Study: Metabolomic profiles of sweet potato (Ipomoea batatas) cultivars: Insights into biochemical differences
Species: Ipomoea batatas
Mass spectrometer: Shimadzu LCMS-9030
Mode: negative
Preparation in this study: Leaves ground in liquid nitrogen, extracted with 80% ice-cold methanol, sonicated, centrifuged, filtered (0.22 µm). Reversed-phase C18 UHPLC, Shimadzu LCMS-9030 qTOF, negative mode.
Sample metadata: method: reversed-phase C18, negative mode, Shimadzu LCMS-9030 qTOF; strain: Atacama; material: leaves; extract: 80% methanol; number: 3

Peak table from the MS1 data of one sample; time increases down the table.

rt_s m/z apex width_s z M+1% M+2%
472 449.6403 1.0e3 1 - - -
472 480.3108 3.7e3 8 - - -
472 625.3376 1.1e3 8 - - -
472 511.3046 1.8e3 8 - - -
473 481.3145 9.6e2 6 - - -
473 281.1853 2.8e3 2 - - -
478 621.2642 1.9e3 7 - - -
478 995.5752 1.2e3 5 - - -
478 401.1514 9.9e2 4 - - -
478 687.2446 1.1e3 5 - - -
479 400.1484 3.4e3 4 - - -
479 402.1470 1.2e3 3 - - -
479 646.4285 3.4e3 4 1 53 -
479 466.3313 1.8e3 5 - - -
479 411.1794 1.2e3 9 - - -
480 396.8919 1.4e3 8 - - -
481 704.4343 3.2e3 5 - - -
481 463.2840 3.7e3 14 - - -
481 410.1770 3.4e3 7 - - -
481 382.1771 2.6e3 7 - - -
481 516.2828 4.1e3 5 - - -
481 708.4711 3.6e3 32 1 29 -
481 709.3375 2.3e3 5 - - -
481 437.2685 1.5e3 8 - - -
481 706.4439 1.2e3 3 - - -
481 395.3177 2.7e3 6 1 31 -
481 117.9283 2.0e3 25 - - -
481 353.2490 1.4e3 7 - - -
481 795.5259 1.2e3 8 - - -
481 915.5977 1.1e3 9 - - -
481 293.1774 1.0e3 8 - - -
481 536.3886 1.0e3 7 - - -
481 265.1482 9.9e2 8 - - -
481 135.8948 9.9e2 9 - - -
482 681.4513 1.1e3 8 - - -
482 325.1845 2.0e3 6 - - -
482 543.2719 1.0e3 7 - - -
482 132.9232 3.9e3 12 - - -
482 464.2874 1.1e3 8 - - -
482 425.2636 1.0e3 3 - - -
482 367.2653 1.0e3 5 - - -
482 193.0507 1.7e3 9 - - -
482 470.1860 1.2e3 6 - - -
483 311.1692 1.6e3 5 - - -
483 409.1700 1.2e3 7 - - -
483 836.6046 1.1e3 9 - - -
483 506.3264 1.1e3 7 - - -
484 535.3869 2.4e3 7 - - -
484 719.4887 1.4e3 13 - - -
484 517.2941 2.2e3 6 - - -
484 846.6343 1.3e3 9 - - -
484 410.3156 1.9e3 7 - - -
484 473.1725 1.5e3 1 - - -
485 101.9335 1.4e3 11 - - -
486 480.2270 2.2e3 4 - - -
486 490.2557 1.1e3 4 - - -
486 481.2231 2.4e3 4 1 44 -
486 839.4892 1.8e3 15 - - -
486 489.2542 2.3e3 5 - - -
487 691.1888 1.3e3 5 - - -
487 739.1936 1.0e3 5 - - -
487 637.2687 1.1e3 11 - - -
487 789.5184 1.3e3 11 - - -
488 473.1626 1.7e3 1 - - -
488 659.2512 3.1e3 6 1 38 -
488 682.2356 1.1e3 5 - - -
488 515.2454 2.7e3 5 - - -
488 613.2447 2.4e3 5 1 46 -
488 515.1209 2.0e3 14 - - -
489 681.2329 2.4e3 6 - - -
490 627.2383 1.1e3 4 - - -
490 145.9266 1.3e3 4 - - -
491 403.2863 1.3e3 7 - - -
493 145.9281 1.1e3 2 - - -
496 751.4549 1.6e3 41 - - -
500 820.5349 1.2e3 19 - - -
502 853.4900 1.1e3 9 - - -
503 706.4554 3.4e3 21 - - -
503 819.5318 2.1e3 26 - - -
506 985.6137 2.5e3 19 - - -
506 451.2838 3.6e3 17 - - -
506 671.4635 1.9e3 40 - - -
507 452.2871 1.1e3 8 - - -
507 986.6170 1.3e3 21 - - -
508 670.4552 3.4e3 31 - - -
509 327.2907 2.2e3 6 1 27 -
509 840.4953 1.0e3 18 - - -
509 874.5271 2.1e3 14 - - -
509 741.5736 2.1e3 17 - - -
510 854.5630 1.1e3 6 1 61 -
510 737.4401 1.0e3 19 - - -
511 778.5464 4.1e3 16 1 42 -
511 740.5701 4.1e3 17 - - -
511 858.5087 1.3e3 10 - - -
511 788.5822 2.3e3 10 - - -
512 231.9317 1.4e3 37 - - -
514 412.1929 2.7e3 9 - - -
515 470.1986 3.6e3 9 1 46 -
515 413.1952 1.0e3 12 - - -
515 145.9270 1.4e3 13 - - -
